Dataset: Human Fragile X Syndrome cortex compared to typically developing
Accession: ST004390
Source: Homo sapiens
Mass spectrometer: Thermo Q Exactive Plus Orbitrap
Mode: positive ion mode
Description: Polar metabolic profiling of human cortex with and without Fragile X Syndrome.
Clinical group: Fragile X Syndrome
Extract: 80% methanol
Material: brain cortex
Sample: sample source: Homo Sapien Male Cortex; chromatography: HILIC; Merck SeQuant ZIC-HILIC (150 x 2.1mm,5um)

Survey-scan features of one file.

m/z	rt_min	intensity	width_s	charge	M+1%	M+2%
250.051	7.09	8.7e5	65	-	-	-
175.058	7.11	2.9e6	16	1	5	-
122.081	7.11	1.3e6	9	1	6	-
217.154	7.11	9.6e5	19	1	11	-
171.149	7.13	3.8e6	89	-	-	-
100.112	7.13	7.1e5	191	-	-	-
146.118	7.16	7.1e6	7	-	-	-
173.092	7.16	4.3e6	12	-	-	-
113.108	7.16	2.5e6	36	-	-	-
162.118	7.16	8.2e5	19	-	-	-
153.041	7.16	7.2e5	17	-	-	-
385.128	7.18	5.5e6	19	1	14	5
162.112	7.21	1.4e8	16	1	8	1
88.076	7.21	3.0e6	59	-	-	-
160.133	7.21	2.3e6	19	1	9	12
139.123	7.21	1.4e6	59	-	-	-
111.092	7.21	1.4e6	14	-	-	-
146.118	7.23	8.1e6	10	1	7	-
173.092	7.30	5.3e6	13	1	8	-
244.129	7.30	1.2e6	25	1	10	-
274.187	7.30	1.0e6	22	1	14	-
243.109	7.30	6.9e5	23	1	11	-
72.081	7.33	8.2e5	46	-	-	-
163.053	7.35	2.1e6	22	-	-	-
157.079	7.35	1.5e6	7	-	-	-
74.097	7.37	4.3e6	55	-	-	-
111.092	7.37	1.4e6	46	-	-	-
666.131	7.37	8.2e5	28	-	-	-
279.118	7.40	1.0e6	19	1	11	-
104.071	7.47	2.1e6	38	1	5	-
203.053	7.47	2.0e6	19	1	7	-
203.103	7.47	1.4e6	20	1	8	-
262.128	7.49	2.8e6	17	1	12	-
98.985	7.49	1.5e6	48	-	-	-
247.058	7.52	2.9e6	17	1	8	2
269.039	7.52	9.2e5	16	1	8	-
118.086	7.59	7.7e6	27	-	-	-
122.027	7.59	1.2e6	19	-	-	-
254.069	7.62	9.4e5	19	1	11	-
205.068	7.66	1.6e7	14	1	7	1
233.063	7.66	2.1e6	16	1	8	-
156.077	7.76	4.6e6	7	-	-	-
247.140	7.76	3.4e6	17	1	12	-
113.108	7.76	2.3e6	20	-	-	-
110.071	7.76	1.6e6	7	-	-	-
183.086	7.76	1.1e6	13	-	-	-
74.061	7.76	7.7e5	7	-	-	-
191.103	7.78	2.5e6	13	1	9	-
203.223	7.78	1.5e6	97	-	-	-
280.092	7.81	5.9e6	21	1	10	-
88.076	7.81	2.6e6	20	-	-	-
274.092	7.81	2.5e6	17	1	13	-
290.134	7.81	1.0e6	13	-	-	-
176.092	7.83	2.9e6	14	1	7	-
296.066	7.83	1.5e6	20	1	13	10
102.055	7.83	1.4e6	9	-	-	-
292.102	7.83	1.2e6	13	1	13	-
336.087	7.86	3.4e6	16	1	9	-
310.113	7.86	1.6e6	14	1	14	7
255.145	7.86	1.1e6	17	1	12	-
133.074	7.88	5.2e6	6	-	-	-
258.121	7.88	2.1e6	16	-	-	-
156.077	7.90	1.5e7	9	1	11	-
258.124	7.90	2.7e6	21	-	-	-
90.055	7.93	1.8e7	6	-	-	-
104.107	7.93	1.4e7	13	1	7	-
120.066	7.93	6.8e6	9	1	5	-
110.071	7.93	5.3e6	14	1	6	-
74.061	7.93	2.1e6	14	-	-	-
102.055	7.93	2.0e6	10	-	-	-
98.985	7.93	1.2e6	9	-	-	-
258.110	7.95	4.1e8	21	1	9	1
133.080	7.95	3.6e7	10	-	-	-
118.086	7.95	6.1e6	23	-	-	-
259.107	7.95	1.5e6	17	-	-	-
133.074	7.98	1.1e7	6	-	-	-
515.212	7.98	8.5e6	13	1	16	6
362.083	7.98	2.9e6	17	1	14	-
132.060	7.98	2.4e6	11	-	-	-
184.073	7.98	2.2e6	21	-	-	-
106.087	7.98	1.5e6	19	-	-	-
132.071	8.00	9.7e6	10	-	-	-
132.069	8.00	3.5e6	23	-	-	-
258.098	8.00	2.9e6	19	-	-	-
348.070	8.00	2.2e6	16	-	-	-
284.106	8.00	2.2e6	19	-	-	-
262.102	8.00	1.1e6	13	-	-	-
258.091	8.00	1.1e6	20	-	-	-
537.194	8.00	1.1e6	17	1	24	-
125.000	8.00	8.9e5	20	-	-	-
361.087	8.00	7.5e5	10	-	-	-
104.107	8.02	1.2e7	11	-	-	-
389.179	8.05	9.1e6	14	1	13	-
132.027	8.05	1.6e6	11	-	-	-
133.080	8.07	7.3e7	9	-	-	-
133.074	8.09	1.8e7	7	-	-	-
114.066	8.09	1.5e7	9	1	7	-
132.092	8.09	3.7e6	11	-	-	-
132.077	8.17	1.8e9	28	1	0	-
90.055	8.17	4.1e7	23	1	4	-
133.074	8.17	1.9e7	17	-	-	-
263.146	8.19	2.2e7	18	1	10	-
115.050	8.19	9.3e5	24	-	-	-
129.066	8.21	1.0e7	11	-	-	-
132.093	8.21	4.5e6	13	-	-	-
132.085	8.21	3.1e6	21	-	-	-
132.067	8.21	2.5e6	17	-	-	-
525.284	8.21	7.0e5	11	-	-	-
132.098	8.24	1.1e6	7	-	-	-
154.058	8.24	1.1e6	16	-	-	-
136.048	8.24	8.8e5	17	-	-	-
133.080	8.26	8.1e7	20	-	-	-
132.083	8.26	4.6e6	30	-	-	-
132.063	8.26	2.5e6	10	-	-	-
132.088	8.26	2.4e6	9	-	-	-
132.065	8.26	1.9e6	17	-	-	-
132.081	8.28	1.1e7	10	-	-	-
132.027	8.28	1.8e6	7	-	-	-
91.059	8.31	1.4e6	11	-	-	-
134.077	8.31	9.7e5	27	-	-	-
132.028	8.33	1.5e6	24	-	-	-
87.056	8.33	1.0e6	27	-	-	-
118.086	8.35	4.1e6	11	-	-	-
130.069	8.35	1.1e6	13	-	-	-
84.045	8.38	4.5e7	7	-	-	-
101.071	8.38	5.0e6	7	-	-	-
343.164	8.38	9.2e5	17	-	-	-
129.066	8.40	2.6e7	13	1	5	-
126.022	8.40	5.0e6	6	-	-	-
83.061	8.40	3.9e6	13	-	-	-
169.058	8.40	2.6e6	10	-	-	-
230.096	8.40	2.1e6	14	-	-	-
151.048	8.40	7.7e5	8	-	-	-
147.070	8.42	2.2e6	7	-	-	-
130.045	8.42	1.8e6	8	-	-	-
130.054	8.42	1.4e6	7	-	-	-
147.084	8.42	6.7e5	14	-	-	-
148.080	8.45	1.5e7	10	1	11	-
110.071	8.45	1.7e6	7	-	-	-
203.223	8.45	1.3e6	18	-	-	-
171.076	8.45	7.2e5	16	-	-	-
147.076	8.47	2.4e8	17	1	4	1
130.050	8.47	2.2e8	16	1	5	1
84.045	8.47	5.1e7	13	1	5	-
101.071	8.47	5.4e6	10	1	5	-
146.092	8.47	2.3e6	14	1	17	-
134.081	8.47	2.2e6	7	-	-	-
261.144	8.47	1.7e6	21	1	14	-
104.071	8.50	9.6e6	6	-	-	-
131.047	8.50	8.5e5	16	-	-	-
148.060	8.52	5.6e6	4	-	-	-
147.072	8.52	1.6e6	10	-	-	-
133.061	8.52	9.8e5	18	-	-	-
126.022	8.54	1.1e7	13	1	2	5
202.071	8.54	7.7e5	17	-	-	-
87.044	8.57	1.7e7	6	-	-	-
256.092	8.57	3.7e6	23	1	11	-
190.071	8.57	3.7e6	18	1	9	-
102.055	8.57	2.3e6	14	-	-	-
172.060	8.57	1.2e6	17	-	-	-
86.060	8.59	1.6e7	7	-	-	-
104.071	8.61	6.2e7	7	-	-	-
118.086	8.64	5.5e6	16	-	-	-
384.114	8.64	9.2e5	25	-	-	-
330.073	8.64	9.1e5	30	-	-	-
86.060	8.66	2.6e7	4	-	-	-
308.091	8.66	1.7e7	25	1	11	5
264.119	8.66	2.7e6	20	1	12	-
88.076	8.66	2.5e6	27	-	-	-
87.045	8.68	3.1e7	6	1	5	-
110.071	8.68	2.3e6	14	-	-	-
105.074	8.73	4.1e6	20	1	11	-
104.071	8.76	8.8e7	17	1	0	-
87.044	8.76	3.7e7	14	1	5	1
86.060	8.76	3.2e7	16	1	4	-
399.144	8.80	1.8e6	17	1	16	-
367.139	8.83	7.0e6	18	1	11	-
88.076	8.83	2.4e6	16	-	-	-
216.063	8.85	1.4e7	23	1	6	1
118.086	8.85	4.1e6	7	-	-	-
198.052	8.85	2.1e6	23	1	8	-
125.000	8.85	1.7e6	24	-	-	-
238.045	8.85	1.3e6	23	-	-	-
185.071	8.85	1.1e6	27	-	-	-
399.128	8.85	8.8e5	17	-	-	-
431.118	8.85	8.3e5	17	-	-	-
184.047	8.85	6.6e5	10	-	-	-
86.097	8.87	1.6e6	11	-	-	-
184.073	8.90	3.0e8	25	1	6	1
156.077	8.92	4.6e7	8	-	-	-
159.076	8.92	6.2e6	8	-	-	-
106.050	8.92	2.0e6	25	-	-	-
116.034	8.92	1.9e6	16	-	-	-
712.077	8.92	8.8e5	8	-	-	-
74.024	8.92	7.1e5	31	-	-	-
148.060	8.94	1.1e8	25	1	6	1
176.055	8.94	2.2e7	24	1	6	-
134.045	8.94	1.8e7	25	1	5	-
158.045	8.94	1.1e7	24	1	7	-
88.040	8.94	5.5e6	23	1	5	-
262.050	8.94	4.6e6	28	-	-	-
98.985	8.94	2.1e6	92	-	-	-
178.123	8.94	1.8e6	21	-	-	-
424.195	8.94	1.2e6	16	-	-	-
206.055	8.94	1.2e6	28	-	-	-
102.055	8.97	8.4e6	25	1	5	-
159.076	9.01	9.2e6	8	1	7	-
176.103	9.01	8.5e6	17	1	7	-
198.037	9.01	1.9e6	23	-	-	-
224.103	9.01	1.4e6	17	1	14	-
83.061	9.01	1.3e6	21	-	-	-
113.071	9.01	9.2e5	18	-	-	-
110.072	9.04	2.1e7	18	1	6	-
118.086	9.04	4.9e6	10	-	-	-
118.061	9.04	1.5e6	17	-	-	-
93.045	9.04	1.0e6	17	-	-	-
95.061	9.04	7.8e5	21	-	-	-
156.077	9.06	7.6e7	8	1	7	-
241.129	9.06	3.7e7	18	1	11	1
223.119	9.06	5.9e6	18	1	12	-
157.074	9.06	9.0e5	18	-	-	-
428.036	9.08	9.7e5	21	-	-	-
489.114	9.11	1.8e6	20	1	20	-
147.076	9.20	4.8e6	25	-	-	-
275.052	9.20	6.8e5	19	-	-	-
276.119	9.23	2.7e6	19	1	11	-
232.129	9.25	1.6e7	17	1	10	1
245.113	9.25	1.2e6	22	1	14	-
215.103	9.25	1.2e6	17	1	9	-
192.032	9.28	2.4e6	22	1	7	4
146.027	9.28	1.3e6	20	-	-	-
132.077	9.30	2.1e7	6	-	-	-
258.110	9.30	2.7e6	6	-	-	-
118.086	9.40	6.0e6	59	-	-	-
191.139	9.45	8.9e5	13	1	11	-
231.097	9.47	9.4e5	22	1	12	-
241.031	9.49	2.0e6	17	1	6	11
175.083	9.49	7.5e5	17	-	-	-
271.105	9.52	2.6e6	19	1	10	-
283.045	9.52	7.6e5	15	-	-	-
142.026	9.59	5.1e6	19	-	-	-
247.129	9.61	6.0e6	19	1	11	1
233.149	9.69	8.0e5	27	1	12	-
144.982	9.71	8.0e5	14	-	-	-
104.107	9.76	8.6e6	6	-	-	-
132.077	9.78	1.8e7	6	1	5	-
74.097	9.78	3.8e6	103	-	-	-
88.076	9.78	3.1e6	63	-	-	-
258.110	9.78	1.3e6	6	-	-	-
335.073	9.81	1.8e6	19	1	10	-
233.113	9.83	1.1e7	19	1	10	1
223.075	9.83	1.1e7	19	1	8	4
216.087	9.83	1.7e6	19	1	10	-
104.107	9.85	1.0e8	6	-	-	-
134.027	9.85	7.0e5	22	-	-	-
88.022	9.88	9.2e5	26	-	-	-
273.037	9.88	8.4e5	21	-	-	-
260.197	9.97	7.0e5	17	1	20	-
104.107	10.00	3.9e8	6	-	-	-
709.934	10.02	8.4e5	32	-	-	-
103.062	10.04	4.9e6	6	-	-	-
203.052	10.04	4.6e6	13	-	-	-
205.155	10.04	1.8e6	19	1	11	-
176.038	10.04	9.4e5	16	-	-	-
86.035	10.04	7.4e5	27	-	-	-
104.107	10.07	5.0e8	7	-	-	-
132.077	10.09	9.6e6	6	-	-	-
157.079	10.09	2.9e6	6	-	-	-
258.110	10.09	1.3e6	6	-	-	-
185.111	10.09	1.2e6	7	-	-	-
103.062	10.14	4.6e6	10	-	-	-
314.149	10.14	8.1e5	24	-	-	-
104.107	10.16	5.0e8	14	1	6	-
327.079	10.16	4.4e6	23	1	13	-
105.104	10.16	2.0e6	23	-	-	-
291.130	10.16	1.6e6	16	1	9	-
343.053	10.19	1.1e6	26	1	13	-
104.096	10.21	1.1e6	20	-	-	-
631.170	10.21	8.7e5	23	-	-	-
105.111	10.23	2.6e7	6	-	-	-
104.115	10.23	7.1e5	19	-	-	-
364.065	10.28	1.9e6	23	1	11	-
308.127	10.28	1.0e6	20	-	-	-
427.095	10.33	3.8e6	23	1	15	8
350.155	10.33	2.9e6	17	1	16	-
148.060	10.35	6.0e6	23	1	6	-
305.098	10.38	1.0e7	19	1	13	2
366.150	10.38	3.1e6	17	1	15	-
175.144	10.40	2.7e6	19	1	9	-
277.103	10.43	2.7e6	24	1	12	-
157.079	10.45	2.4e6	6	-	-	-
185.111	10.45	1.0e6	6	-	-	-
215.154	10.45	8.1e5	7	-	-	-
118.086	10.50	5.2e6	27	-	-	-
262.092	10.50	8.7e5	20	1	14	-
203.150	10.57	6.6e6	20	1	8	-
118.086	10.62	5.5e6	7	-	-	-
88.076	10.62	3.0e6	70	-	-	-
261.037	10.69	6.7e5	19	-	-	-
132.077	10.77	1.8e6	51	-	-	-
307.083	10.79	6.6e5	18	2	24	-
613.159	10.81	1.5e6	19	1	26	9
118.086	10.89	5.6e6	32	-	-	-
444.031	11.06	6.8e5	23	1	14	-
933.663	11.18	6.8e5	22	-	-	-
988.584	11.25	8.1e5	23	-	-	-
988.525	11.25	7.9e5	22	-	-	-
988.820	11.25	7.6e5	20	1	14	-
933.719	11.28	8.4e5	22	-	-	-
933.886	11.28	7.9e5	25	1	19	-
933.608	11.28	6.9e5	20	-	-	-
988.761	11.30	6.6e5	26	-	-	-
933.775	11.33	9.6e5	25	1	12	-
933.830	11.33	9.2e5	19	-	-	-
988.702	11.33	8.4e5	23	1	16	-
189.160	11.35	1.7e6	19	1	11	-
118.086	11.37	5.0e6	13	-	-	-
988.642	11.37	7.9e5	25	-	-	-
157.079	11.40	1.5e6	13	-	-	-
215.154	11.40	7.3e5	9	-	-	-
116.071	11.54	2.1e6	22	-	-	-
133.097	11.54	1.7e6	20	1	6	-
670.688	11.57	7.3e5	9	-	-	-
670.777	11.59	9.1e5	12	-	-	-
670.836	11.59	7.8e5	15	-	-	-
691.194	11.62	7.2e5	19	-	-	-
712.700	11.64	8.9e5	10	-	-	-
161.128	11.86	7.0e6	23	1	8	-
144.102	11.88	3.8e6	25	1	8	-
157.079	11.91	1.6e6	7	-	-	-
215.154	11.91	7.0e5	6	-	-	-
118.086	12.30	5.2e6	55	-	-	-
147.113	12.30	1.7e6	6	-	-	-
84.081	12.49	5.3e6	9	-	-	-
232.165	12.54	5.2e6	22	1	11	-
131.086	12.54	6.8e5	7	-	-	-
147.113	12.59	2.3e7	12	1	7	-
130.086	12.64	1.6e7	20	1	7	-
84.081	12.64	7.7e6	16	1	6	-
246.181	12.64	2.5e6	22	-	-	-
322.076	12.64	1.9e6	17	1	12	-
129.102	12.64	9.8e5	22	1	9	-
344.058	12.64	8.6e5	19	1	11	-
191.102	12.64	6.9e5	20	-	-	-
169.095	12.66	1.0e6	26	-	-	-
123.055	12.71	2.2e6	64	-	-	-
123.055	12.85	2.3e6	77	-	-	-
137.071	12.95	2.6e6	35	1	8	-
175.119	13.22	8.3e7	23	1	7	-
130.098	13.22	1.1e6	28	-	-	-
197.101	13.22	9.8e5	20	-	-	-
176.116	13.24	1.2e6	29	-	-	-
219.109	13.24	1.0e6	23	1	8	-
158.092	13.27	1.4e6	29	1	6	-
386.206	13.27	7.7e5	20	1	13	-
116.071	13.29	1.0e6	42	-	-	-
260.171	13.31	8.2e5	26	1	14	-
113.108	13.34	2.2e6	163	-	-	-
118.086	13.36	6.4e6	111	-	-	-
74.097	13.39	4.8e6	119	-	-	-
171.149	13.48	3.9e6	208	-	-	-
119.086	13.70	7.7e5	322	-	-	-
74.097	13.78	4.3e6	13	-	-	-
88.076	13.78	3.8e6	144	-	-	-
119.086	13.90	7.2e5	12	-	-	-
171.149	13.95	3.8e6	9	-	-	-
119.086	13.99	7.2e5	13	-	-	-
88.076	14.04	3.7e6	23	-	-	-
74.097	14.09	4.6e6	23	-	-	-
171.149	14.09	3.7e6	6	-	-	-
123.055	14.14	1.9e6	10	-	-	-
113.108	14.31	2.0e6	15	-	-	-
74.097	14.34	4.4e6	18	-	-	-
88.076	14.34	3.7e6	13	-	-	-
123.055	14.34	2.0e6	15	-	-	-
119.086	14.36	8.0e5	16	-	-	-
119.086	14.51	8.0e5	10	-	-	-
171.149	14.53	3.9e6	61	-	-	-
74.097	14.55	4.0e6	9	-	-	-
119.086	14.68	7.8e5	7	-	-	-
119.086	14.77	8.2e5	10	-	-	-
74.097	14.82	4.5e6	25	-	-	-
88.076	14.82	3.9e6	29	-	-	-
88.076	14.92	4.0e6	34	-	-	-
113.108	14.92	2.2e6	35	-	-	-
74.097	14.99	4.7e6	31	-	-	-
123.055	14.99	2.1e6	35	-	-	-
132.077	15.07	2.7e6	6	-	-	-
171.149	15.31	4.0e6	19	-	-	-
123.055	15.38	2.1e6	19	-	-	-
119.086	15.38	8.9e5	23	-	-	-
123.055	15.53	2.2e6	6	-	-	-
119.086	15.77	7.3e5	6	-	-	-
104.107	15.80	7.2e5	6	-	-	-
88.076	15.90	4.2e6	38	-	-	-
74.097	15.94	4.7e6	44	-	-	-
113.108	15.94	2.3e6	57	-	-	-
113.108	16.16	2.2e6	9	-	-	-
123.055	16.19	2.2e6	41	-	-	-
88.076	16.26	4.1e6	23	-	-	-
119.086	16.29	8.3e5	31	-	-	-
171.149	16.41	4.0e6	61	-	-	-
119.086	16.41	8.2e5	9	-	-	-
123.055	16.46	2.2e6	15	-	-	-
